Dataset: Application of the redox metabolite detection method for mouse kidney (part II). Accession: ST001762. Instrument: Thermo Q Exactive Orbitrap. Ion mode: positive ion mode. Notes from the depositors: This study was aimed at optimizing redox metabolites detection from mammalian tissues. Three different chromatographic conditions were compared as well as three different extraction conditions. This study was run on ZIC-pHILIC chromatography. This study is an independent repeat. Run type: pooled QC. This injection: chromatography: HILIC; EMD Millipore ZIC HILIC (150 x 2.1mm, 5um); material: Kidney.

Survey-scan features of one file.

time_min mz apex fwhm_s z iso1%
0.96 199.123 3.1e4 10 - -
0.99 193.159 3.8e4 15 - -
0.99 175.112 3.8e4 16 - -
0.99 305.269 3.2e4 16 - -
1.01 330.337 3.9e4 40 - -
1.01 82.014 3.8e4 16 - -
1.01 145.134 3.1e4 16 - -
1.04 422.870 3.1e4 15 - -
1.09 248.186 3.7e4 31 - -
1.09 133.086 3.7e4 43 - -
1.09 220.178 3.6e4 39 - -
1.09 144.175 3.6e4 36 - -
1.11 121.065 4.0e4 31 - -
1.11 890.815 3.6e4 22 - -
1.14 140.082 5.9e4 48 - -
1.14 313.176 4.6e4 42 - -
1.14 127.087 4.1e4 15 - -
1.14 136.076 3.9e4 55 - -
1.14 126.066 3.7e4 12 - -
1.14 444.895 3.2e4 18 - -
1.14 364.342 3.1e4 12 - -
1.14 344.316 3.1e4 10 - -
1.14 137.096 3.1e4 18 - -
1.16 147.080 4.8e4 91 - -
1.16 87.092 3.8e4 16 - -
1.16 428.276 3.8e4 46 - -
1.16 405.053 3.3e4 12 - -
1.16 146.154 3.2e4 19 - -
1.16 234.149 3.1e4 16 - -
1.19 934.875 5.3e4 25 - -
1.19 400.888 5.1e4 85 - -
1.19 305.251 3.7e4 57 - -
1.19 87.044 3.7e4 21 - -
1.19 294.206 3.3e4 15 - -
1.19 326.147 3.2e4 16 - -
1.21 865.804 3.8e4 12 - -
1.21 126.091 3.5e4 10 - -
1.24 685.204 4.2e4 15 - -
1.24 117.066 3.6e4 13 - -
1.24 288.253 3.5e4 12 - -
